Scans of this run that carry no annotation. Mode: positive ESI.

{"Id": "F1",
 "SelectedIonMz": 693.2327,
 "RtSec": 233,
 "ions": [[137.0593, 163], [147.0454, 48], [151.0393, 999], [152.0407, 105], [259.0966, 55], [293.0780, 41], [307.0965, 64], [325.1100, 81], [335.1256, 41], [339.1247, 48], [353.1315, 38], [541.1826, 41], [691.2367, 47], [693.2261, 78]]}

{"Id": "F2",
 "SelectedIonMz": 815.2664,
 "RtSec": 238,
 "ions": [[151.0390, 999], [153.0544, 541], [259.0939, 105], [301.1060, 95], [311.0929, 279], [325.1063, 97], [327.0854, 325], [328.0916, 89], [339.1248, 94], [497.1581, 302], [498.1630, 133], [499.1758, 113], [662.2191, 188], [663.2191, 183]]}

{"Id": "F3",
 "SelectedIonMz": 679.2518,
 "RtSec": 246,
 "ions": [[137.0594, 485], [151.0392, 999], [152.0434, 110], [189.0542, 108], [293.0811, 294], [307.0966, 165], [319.0976, 153], [325.1073, 392], [339.1243, 180], [351.1215, 178], [437.1951, 325], [526.1961, 156], [527.1966, 105], [677.2374, 306]]}

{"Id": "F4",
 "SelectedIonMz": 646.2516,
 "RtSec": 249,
 "ions": [[137.0595, 267], [175.0766, 136], [187.0756, 399], [201.0918, 472], [297.1133, 999], [298.1148, 161], [299.1286, 130], [317.1177, 88], [321.1123, 230], [333.1122, 310], [334.1169, 97], [335.1278, 349], [347.1278, 162], [521.1956, 206]]}

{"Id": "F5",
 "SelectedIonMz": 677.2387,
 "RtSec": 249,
 "ions": [[137.0601, 554], [151.0397, 999], [153.0564, 156], [293.0815, 502], [297.1134, 186], [319.0929, 180], [325.1072, 776], [326.1111, 168], [337.1427, 640], [351.1233, 192], [364.1312, 346], [526.1989, 280], [527.2042, 285], [677.2358, 328]]}

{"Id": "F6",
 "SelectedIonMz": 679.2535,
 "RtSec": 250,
 "ions": [[137.0600, 689], [151.0392, 909], [153.0546, 172], [191.0709, 189], [293.0815, 356], [297.1118, 344], [325.1064, 322], [337.1447, 524], [364.1309, 999], [365.1361, 282], [526.1959, 307], [527.2042, 488], [677.2380, 192], [679.2510, 180]]}

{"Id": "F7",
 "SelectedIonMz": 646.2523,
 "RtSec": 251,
 "ions": [[137.0586, 318], [175.0763, 220], [187.0755, 419], [201.0901, 408], [297.1120, 999], [298.1142, 267], [299.1273, 153], [321.1134, 338], [333.1142, 286], [335.1281, 429], [336.1315, 123], [347.1248, 180], [349.1438, 113], [521.1990, 186]]}

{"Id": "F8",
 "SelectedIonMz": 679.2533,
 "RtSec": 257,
 "ions": [[137.0599, 632], [151.0393, 999], [153.0543, 285], [163.0751, 177], [191.0699, 209], [293.0830, 189], [297.1125, 371], [325.1073, 199], [363.1221, 203], [364.1310, 880], [365.1353, 273], [526.1973, 288], [527.2051, 479], [528.2122, 166]]}

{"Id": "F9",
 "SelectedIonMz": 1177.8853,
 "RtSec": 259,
 "ions": [[339.2691, 61], [357.2798, 999], [358.2830, 274], [359.2860, 35], [375.2900, 194], [376.2935, 54], [767.5820, 31], [785.5929, 161], [786.5963, 92]]}

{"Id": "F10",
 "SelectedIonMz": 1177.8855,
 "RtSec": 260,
 "ions": [[339.2691, 64], [357.2795, 999], [358.2828, 261], [359.2863, 35], [375.2901, 165], [376.2937, 42], [785.5924, 112], [786.5958, 60]]}

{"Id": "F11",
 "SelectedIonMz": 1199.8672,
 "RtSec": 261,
 "ions": [[413.2671, 187], [414.2703, 52], [415.2829, 999], [416.2867, 257], [417.2889, 42], [433.2937, 86], [807.5740, 149], [808.5776, 82]]}

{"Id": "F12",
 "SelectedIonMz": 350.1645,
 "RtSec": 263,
 "ions": [[133.0645, 222], [137.0594, 999], [138.0630, 87], [147.1156, 80], [147.9845, 90], [159.0418, 100], [160.9910, 359], [175.1117, 430], [179.0015, 243], [197.0130, 142], [207.1376, 121], [284.0947, 76], [298.0523, 106], [316.0631, 177]]}

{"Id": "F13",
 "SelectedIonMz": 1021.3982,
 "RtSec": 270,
 "ions": [[137.0614, 88], [138.0569, 127], [151.0391, 999], [151.0763, 111], [152.0426, 120], [168.0647, 115], [217.1294, 90], [325.1042, 116], [337.1461, 150], [338.1435, 107], [359.1247, 107], [483.1786, 115], [497.1625, 300], [498.1652, 122]]}

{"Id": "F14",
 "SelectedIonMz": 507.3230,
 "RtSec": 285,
 "ions": [[137.0610, 80], [259.1341, 51], [382.2342, 62], [383.2449, 999], [384.2469, 342], [385.2517, 117], [507.3210, 221]]}

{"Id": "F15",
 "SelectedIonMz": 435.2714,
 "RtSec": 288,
 "ions": [[111.0433, 31], [215.0896, 999], [216.0919, 85], [217.1037, 96], [435.2715, 400]]}

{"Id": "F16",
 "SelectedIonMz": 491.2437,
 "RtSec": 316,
 "ions": [[131.0512, 72], [132.1011, 51], [137.0599, 999], [138.0645, 145], [139.0673, 51], [151.0746, 71], [163.0763, 85], [175.0726, 206], [189.0915, 58], [199.1113, 54], [205.1228, 78], [239.1032, 61], [267.1022, 58], [299.1308, 158]]}

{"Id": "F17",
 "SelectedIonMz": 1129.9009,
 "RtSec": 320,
 "ions": [[195.1382, 32], [323.2741, 48], [341.2843, 141], [342.2876, 33], [359.2948, 999], [360.2982, 262], [361.3010, 38]]}

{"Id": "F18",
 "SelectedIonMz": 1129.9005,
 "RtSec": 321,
 "ions": [[169.1227, 34], [177.1640, 31], [195.1400, 52], [209.1535, 36], [223.1691, 36], [323.2736, 50], [341.2834, 136], [342.2873, 31], [359.2952, 999], [360.2989, 255], [361.3018, 32]]}

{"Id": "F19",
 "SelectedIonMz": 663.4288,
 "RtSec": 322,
 "ions": [[151.0406, 74], [229.1558, 139], [339.1279, 31], [622.0274, 148], [661.3823, 37], [661.8926, 31], [663.4305, 999]]}

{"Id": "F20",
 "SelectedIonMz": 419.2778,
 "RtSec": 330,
 "ions": [[129.0516, 52], [149.1323, 47], [277.0707, 99], [417.2253, 191], [419.2766, 999]]}

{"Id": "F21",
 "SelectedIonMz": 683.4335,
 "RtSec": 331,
 "ions": [[538.9919, 52], [683.4333, 999]]}

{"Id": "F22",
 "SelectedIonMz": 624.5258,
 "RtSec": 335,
 "ions": [[323.2563, 999], [324.2594, 187], [622.0291, 221]]}

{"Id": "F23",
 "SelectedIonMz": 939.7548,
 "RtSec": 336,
 "ions": [[339.2215, 244], [340.2254, 39], [345.2380, 221], [357.2321, 366], [358.2358, 73], [375.2429, 123], [639.4875, 999], [640.4910, 400], [641.4940, 85]]}

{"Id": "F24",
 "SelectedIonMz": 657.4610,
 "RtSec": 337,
 "ions": [[185.0105, 130], [215.0577, 96], [271.0843, 226], [299.1160, 266], [335.1650, 97], [337.1824, 968], [338.1854, 218], [339.1834, 391], [340.1848, 90], [341.1788, 120], [355.1928, 999], [356.1960, 194], [357.1927, 174], [657.4560, 91]]}

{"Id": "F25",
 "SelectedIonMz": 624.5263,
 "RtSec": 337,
 "ions": [[323.2560, 163], [324.2601, 31], [477.9889, 44], [540.0067, 112], [558.0171, 39], [622.0289, 999]]}

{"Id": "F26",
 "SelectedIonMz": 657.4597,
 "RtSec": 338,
 "ions": [[185.0104, 160], [189.0064, 114], [271.0844, 208], [299.1176, 271], [336.1788, 114], [337.1825, 850], [338.1849, 185], [339.1801, 370], [340.1850, 116], [341.1799, 153], [355.1926, 999], [356.1984, 187], [357.1943, 180], [373.1897, 137]]}

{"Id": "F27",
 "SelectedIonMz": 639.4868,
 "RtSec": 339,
 "ions": [[321.2115, 284], [322.2158, 80], [337.2072, 39], [339.2214, 999], [340.2262, 226], [341.2256, 42], [355.2188, 49], [357.2316, 793], [358.2328, 190], [375.2416, 259], [376.2493, 40], [639.4880, 316]]}

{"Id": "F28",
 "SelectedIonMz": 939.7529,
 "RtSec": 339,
 "ions": [[323.2564, 143], [339.2224, 176], [343.2278, 44], [345.2365, 84], [355.2088, 46], [357.2331, 282], [358.2328, 100], [375.2414, 161], [376.2459, 39], [637.4705, 138], [639.4862, 999], [640.4916, 419], [641.4958, 105], [644.0090, 41]]}

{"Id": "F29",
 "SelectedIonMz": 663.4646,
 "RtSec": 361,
 "ions": [[622.0269, 198], [663.4639, 999]]}

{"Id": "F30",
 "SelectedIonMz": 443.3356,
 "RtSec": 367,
 "ions": [[133.1031, 36], [241.1954, 34], [311.1310, 47], [342.1128, 195], [344.1249, 183], [345.1357, 44], [346.1201, 69], [347.1249, 51], [357.1400, 39], [373.1262, 38], [374.1016, 66], [376.1219, 47], [420.1934, 32], [443.3336, 999]]}

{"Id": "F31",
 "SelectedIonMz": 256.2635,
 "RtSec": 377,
 "ions": [[88.0758, 120], [102.0897, 108], [113.9633, 50], [115.9637, 120], [117.9555, 47], [119.0853, 65], [174.8663, 43], [208.8815, 45], [210.8845, 48], [256.2624, 999]]}

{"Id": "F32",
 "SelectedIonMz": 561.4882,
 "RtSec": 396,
 "ions": [[83.0860, 418], [95.0867, 456], [97.1010, 747], [107.0873, 414], [109.1019, 598], [111.1169, 494], [133.1013, 549], [135.1171, 655], [137.1315, 370], [147.1180, 359], [149.1331, 481], [245.2269, 999], [263.2376, 744], [561.4851, 765]]}

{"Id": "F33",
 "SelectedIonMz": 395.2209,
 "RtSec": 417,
 "ions": [[116.9722, 410], [158.9941, 873], [160.9910, 343], [167.0375, 333], [170.9950, 377], [173.0116, 768], [174.9904, 972], [176.9866, 343], [184.9858, 751], [185.0115, 457], [189.0055, 999], [199.0015, 526], [199.0256, 390], [313.1677, 445]]}

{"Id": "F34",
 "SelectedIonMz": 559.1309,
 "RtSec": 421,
 "ions": [[223.0626, 15], [224.0648, 43], [225.0557, 24], [227.0436, 27], [267.0019, 16], [300.0677, 16], [356.0730, 26], [357.0665, 38], [358.0657, 26], [519.2708, 16], [559.1312, 999]]}

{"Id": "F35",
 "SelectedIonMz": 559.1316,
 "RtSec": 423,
 "ions": [[73.0479, 45], [184.8880, 69], [356.0781, 56], [557.2405, 43], [559.1325, 999]]}

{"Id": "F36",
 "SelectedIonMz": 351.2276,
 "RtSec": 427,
 "ions": [[81.0682, 70], [136.1218, 52], [179.1419, 52], [230.1428, 101], [293.2083, 68], [349.1544, 53], [349.2726, 75], [351.2265, 999]]}

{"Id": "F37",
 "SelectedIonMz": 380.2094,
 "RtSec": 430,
 "ions": [[143.0009, 417], [153.0211, 439], [167.0375, 474], [170.9961, 917], [174.9907, 806], [181.0522, 431], [184.9867, 658], [185.0108, 999], [187.0091, 370], [189.0060, 928], [199.0021, 648], [199.0256, 659], [201.0229, 369], [337.1650, 347]]}

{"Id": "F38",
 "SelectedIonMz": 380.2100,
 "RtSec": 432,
 "ions": [[131.0011, 390], [142.9991, 533], [153.0200, 302], [157.0149, 302], [167.0367, 356], [170.9955, 986], [174.9900, 742], [181.0522, 394], [184.9846, 513], [185.0108, 999], [187.0073, 372], [189.0054, 969], [199.0013, 447], [199.0267, 918]]}

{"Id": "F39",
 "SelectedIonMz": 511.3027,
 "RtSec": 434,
 "ions": [[140.0670, 75], [256.2650, 104], [257.2664, 56], [283.2659, 91], [509.2356, 57], [509.5798, 54], [511.3023, 999]]}

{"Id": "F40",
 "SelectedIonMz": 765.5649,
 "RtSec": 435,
 "ions": [[215.1841, 46], [247.1691, 60], [309.2615, 48], [337.2527, 43], [339.2700, 54], [355.2617, 299], [356.2718, 54], [357.2798, 999], [358.2838, 161], [373.2684, 74], [464.2841, 88], [465.2944, 43], [729.5449, 78], [730.5496, 54]]}

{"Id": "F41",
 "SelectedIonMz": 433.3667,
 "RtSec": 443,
 "ions": [[151.0749, 999], [152.0804, 193], [188.1066, 75], [191.1089, 182], [375.2044, 48], [377.2299, 54]]}

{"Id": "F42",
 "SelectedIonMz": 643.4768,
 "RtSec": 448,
 "ions": [[154.0026, 29], [177.0949, 34], [640.6315, 36], [641.5936, 32], [643.4728, 999]]}

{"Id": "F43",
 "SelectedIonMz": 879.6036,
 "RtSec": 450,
 "ions": [[311.2932, 35], [877.5721, 36], [879.6003, 999]]}

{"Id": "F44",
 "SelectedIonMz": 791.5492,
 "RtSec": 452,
 "ions": [[148.0034, 11], [184.0743, 36], [506.2900, 11], [788.4731, 12], [791.5503, 999]]}

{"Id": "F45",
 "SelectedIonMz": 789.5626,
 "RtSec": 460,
 "ions": [[148.0058, 8], [162.9107, 6], [184.0753, 15], [187.0369, 13], [357.2802, 5], [397.2702, 33], [415.2815, 33], [416.2848, 12], [433.2910, 8], [486.2672, 17], [487.2670, 7], [504.2787, 6], [787.6037, 7], [789.5634, 999]]}

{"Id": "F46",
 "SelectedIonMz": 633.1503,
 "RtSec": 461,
 "ions": [[223.0656, 30], [225.0584, 18], [266.9970, 11], [268.9976, 11], [282.0552, 11], [299.0620, 12], [300.0636, 12], [355.0709, 46], [356.0735, 35], [357.0700, 43], [358.0698, 17], [371.1717, 11], [372.0999, 11], [633.1494, 999]]}

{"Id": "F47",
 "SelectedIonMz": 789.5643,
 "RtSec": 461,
 "ions": [[124.0871, 19], [148.0045, 28], [184.0725, 34], [187.0377, 25], [357.2782, 23], [358.2823, 16], [397.2708, 41], [415.2819, 40], [416.2773, 13], [486.2664, 48], [504.2723, 23], [787.5796, 23], [789.5626, 999]]}

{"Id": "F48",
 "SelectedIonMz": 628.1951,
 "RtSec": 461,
 "ions": [[223.0643, 618], [224.0637, 136], [225.0464, 165], [266.9995, 235], [281.0532, 287], [285.0106, 341], [299.0650, 261], [341.0175, 116], [355.0710, 999], [356.0710, 335], [357.0660, 141], [359.0274, 192], [371.1025, 236], [429.0914, 112]]}

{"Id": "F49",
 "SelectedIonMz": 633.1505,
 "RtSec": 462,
 "ions": [[223.0620, 32], [224.0658, 20], [225.0627, 17], [266.9997, 29], [281.0517, 36], [285.0121, 25], [299.0626, 32], [301.0612, 40], [333.1184, 24], [355.0721, 43], [356.0726, 37], [357.0713, 80], [633.1502, 999]]}

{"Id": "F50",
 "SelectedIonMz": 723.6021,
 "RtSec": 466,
 "ions": [[495.2654, 48], [551.3271, 38], [608.3942, 36], [685.4355, 999], [686.4394, 260], [687.4402, 52], [723.6000, 812]]}

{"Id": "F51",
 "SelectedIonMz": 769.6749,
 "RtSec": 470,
 "ions": [[148.0035, 100], [165.9864, 84], [179.0004, 292], [180.9821, 90], [194.9965, 262], [196.9733, 68], [197.0113, 94], [198.9899, 87], [213.0075, 98], [228.9988, 108], [267.0904, 94], [281.1107, 71], [488.2786, 164], [769.6736, 999]]}

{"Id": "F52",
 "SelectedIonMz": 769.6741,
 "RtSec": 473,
 "ions": [[161.1322, 66], [164.9894, 104], [179.0013, 473], [194.9979, 241], [196.9772, 149], [197.0115, 77], [210.9907, 147], [213.0071, 187], [214.9868, 74], [229.0023, 165], [281.1109, 69], [435.2805, 98], [449.2964, 71], [769.6743, 999]]}

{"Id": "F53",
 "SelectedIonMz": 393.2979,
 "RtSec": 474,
 "ions": [[149.0227, 999], [150.0282, 130], [167.0316, 58], [184.8916, 73], [393.2928, 102]]}

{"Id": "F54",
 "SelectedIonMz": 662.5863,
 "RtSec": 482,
 "ions": [[136.0673, 107], [149.1338, 84], [380.3368, 131], [383.1512, 48], [439.2026, 242], [495.2672, 481], [496.2880, 126], [497.2649, 44], [551.3280, 349], [552.3290, 158], [553.3345, 49], [607.3918, 229], [608.3919, 60], [662.5844, 999]]}

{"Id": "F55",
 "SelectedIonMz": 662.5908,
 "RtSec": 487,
 "ions": [[121.1040, 40], [136.0634, 38], [284.8175, 37], [311.3024, 38], [381.3310, 49], [439.2002, 80], [440.2072, 50], [495.2685, 265], [496.2658, 118], [551.3275, 162], [552.3326, 43], [607.3931, 96], [660.6394, 56], [662.5886, 999]]}

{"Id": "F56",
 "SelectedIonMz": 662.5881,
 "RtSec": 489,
 "ions": [[284.8162, 44], [311.2950, 101], [380.3318, 58], [439.2050, 103], [495.2647, 170], [496.2671, 87], [551.3376, 182], [607.3930, 63], [608.3965, 106], [662.5883, 999]]}

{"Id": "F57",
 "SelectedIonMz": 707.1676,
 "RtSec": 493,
 "ions": [[109.1022, 29], [184.8884, 29], [211.0981, 32], [284.8139, 38], [300.0683, 29], [355.0729, 28], [356.0727, 52], [414.3003, 27], [431.0938, 32], [538.5205, 44], [648.4238, 29], [703.4908, 27], [705.5363, 29], [707.1686, 999]]}

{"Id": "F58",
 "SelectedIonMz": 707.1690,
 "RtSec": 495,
 "ions": [[223.0641, 39], [266.9997, 18], [281.0534, 18], [283.0485, 15], [286.0115, 16], [299.0631, 30], [341.0167, 15], [355.0693, 52], [356.0727, 29], [357.0692, 67], [359.0266, 16], [361.0266, 26], [373.1030, 23], [707.1693, 999]]}

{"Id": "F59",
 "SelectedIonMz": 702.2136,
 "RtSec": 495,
 "ions": [[223.0637, 418], [225.0427, 137], [267.0006, 148], [281.0518, 253], [285.0093, 252], [299.0622, 331], [341.0190, 200], [355.0700, 999], [356.0700, 372], [357.0672, 171], [359.0305, 302], [371.1014, 266], [429.0891, 221], [430.0901, 128]]}

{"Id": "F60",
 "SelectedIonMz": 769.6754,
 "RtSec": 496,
 "ions": [[164.9839, 102], [179.0017, 349], [180.0039, 85], [180.9830, 115], [194.9967, 297], [197.0126, 177], [213.0066, 141], [214.9879, 93], [229.0022, 177], [249.0806, 90], [263.0959, 84], [281.1066, 83], [435.2812, 97], [769.6741, 999]]}
